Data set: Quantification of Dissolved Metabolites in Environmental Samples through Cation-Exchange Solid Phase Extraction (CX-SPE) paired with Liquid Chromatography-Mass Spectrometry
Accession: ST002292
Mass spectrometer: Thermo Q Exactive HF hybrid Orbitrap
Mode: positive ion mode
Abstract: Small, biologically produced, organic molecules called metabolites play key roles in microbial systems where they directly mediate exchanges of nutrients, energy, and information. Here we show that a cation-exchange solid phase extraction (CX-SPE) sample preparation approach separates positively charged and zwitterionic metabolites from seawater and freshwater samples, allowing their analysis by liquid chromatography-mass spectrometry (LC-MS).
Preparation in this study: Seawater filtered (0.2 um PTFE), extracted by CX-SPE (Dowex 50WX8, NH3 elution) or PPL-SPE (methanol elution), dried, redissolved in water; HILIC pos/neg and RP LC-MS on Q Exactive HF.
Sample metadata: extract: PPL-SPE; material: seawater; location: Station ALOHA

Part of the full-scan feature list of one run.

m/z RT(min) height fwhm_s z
204.088 8.66 6.2e4 6 -
257.151 8.66 6.2e4 38 -
141.114 8.66 6.2e4 5 -
255.135 8.66 6.1e4 6 -
239.065 8.66 6.0e4 6 -
248.114 8.66 6.0e4 6 -
201.135 8.66 5.9e4 3 -
160.108 8.66 5.8e4 8 -
222.099 8.66 5.8e4 9 -
300.157 8.66 5.8e4 3 -
143.118 8.66 5.8e4 6 -
179.129 8.66 5.7e4 5 -
194.129 8.66 5.7e4 3 -
166.975 8.66 5.7e4 37 -
89.035 8.66 5.5e4 10 -
217.108 8.66 5.4e4 14 -
215.103 8.66 5.4e4 5 -
194.093 8.66 5.3e4 3 -
169.097 8.66 5.2e4 8 -
265.140 8.66 4.8e4 7 -
127.062 8.66 4.8e4 14 -
190.098 8.66 4.8e4 6 -
84.045 8.66 4.8e4 8 -
263.125 8.66 4.7e4 7 -
174.087 8.66 4.7e4 8 -
245.150 8.66 4.7e4 8 -
279.157 8.66 4.6e4 10 -
130.061 8.66 4.5e4 12 -
315.158 8.66 4.4e4 49 -
100.040 8.66 4.4e4 7 -
244.131 8.66 4.4e4 7 -
284.161 8.66 4.3e4 11 -
263.162 8.66 4.2e4 5 -
256.119 8.68 6.7e4 9 -
429.185 8.71 1.5e5 17 1
431.014 8.71 1.0e5 38 -
465.256 8.71 8.2e4 18 -
656.254 8.71 6.0e4 45 -
355.935 8.71 3.8e4 27 -
275.091 8.71 3.5e4 24 -
143.154 8.71 3.4e4 79 -
397.974 8.71 2.9e4 38 -
521.217 8.71 2.6e4 15 -
317.171 8.71 2.5e4 60 -
62.982 8.72 1.6e5 45 -
407.203 8.72 1.5e5 21 -
396.395 8.72 7.5e4 57 -
152.057 8.72 4.1e4 12 -
68.050 8.72 3.4e4 23 -
298.176 8.72 2.6e4 9 -
224.092 8.72 2.6e4 4 -
249.124 8.72 2.5e4 8 -
277.199 8.72 2.5e4 4 -
79.042 8.74 2.9e4 156 -
105.045 8.75 1.1e5 24 -
412.390 8.77 9.1e4 6 -
432.238 8.77 3.0e4 88 -
251.223 8.77 2.7e4 14 -
161.092 8.77 2.3e4 8 -
246.243 8.79 3.3e4 143 -
228.160 8.79 3.3e4 11 -
124.041 8.79 2.8e4 31 -
158.081 8.79 2.8e4 13 -
242.140 8.79 2.4e4 6 -
69.045 8.80 1.3e5 13 -
181.033 8.80 4.0e4 15 -
236.149 8.82 1.3e5 47 -
112.062 8.82 6.2e4 19 -
256.059 8.82 4.3e4 37 -
340.123 8.82 3.0e4 23 -
168.066 8.82 2.9e4 10 -
98.097 8.82 2.5e4 9 -
279.134 8.82 2.3e4 10 -
186.222 8.82 2.0e4 10 -
271.152 8.83 1.5e5 146 -
180.102 8.83 9.5e4 16 -
458.025 8.83 3.9e4 38 -
139.073 8.83 3.8e4 14 -
425.179 8.83 3.3e4 33 -
252.138 8.83 3.3e4 30 -
294.952 8.83 3.1e4 15 -
336.180 8.83 2.4e4 8 -
333.169 8.85 1.2e5 11 -
355.935 8.85 3.1e4 15 -
550.709 8.85 2.6e4 7 -
170.027 8.85 2.4e4 7 -
475.143 8.85 2.0e4 7 -
315.301 8.85 2.0e4 21 -
295.129 8.85 1.9e4 6 -
166.086 8.86 1.1e5 13 -
179.035 8.86 7.9e4 33 -
312.276 8.86 4.0e4 18 -
615.262 8.86 4.0e4 20 -
133.064 8.86 3.6e4 72 -
474.145 8.86 3.4e4 20 -
445.383 8.86 3.3e4 161 -
214.127 8.86 3.1e4 19 -
307.129 8.86 3.1e4 21 -
445.667 8.86 3.0e4 8 -
371.092 8.86 2.8e4 70 -
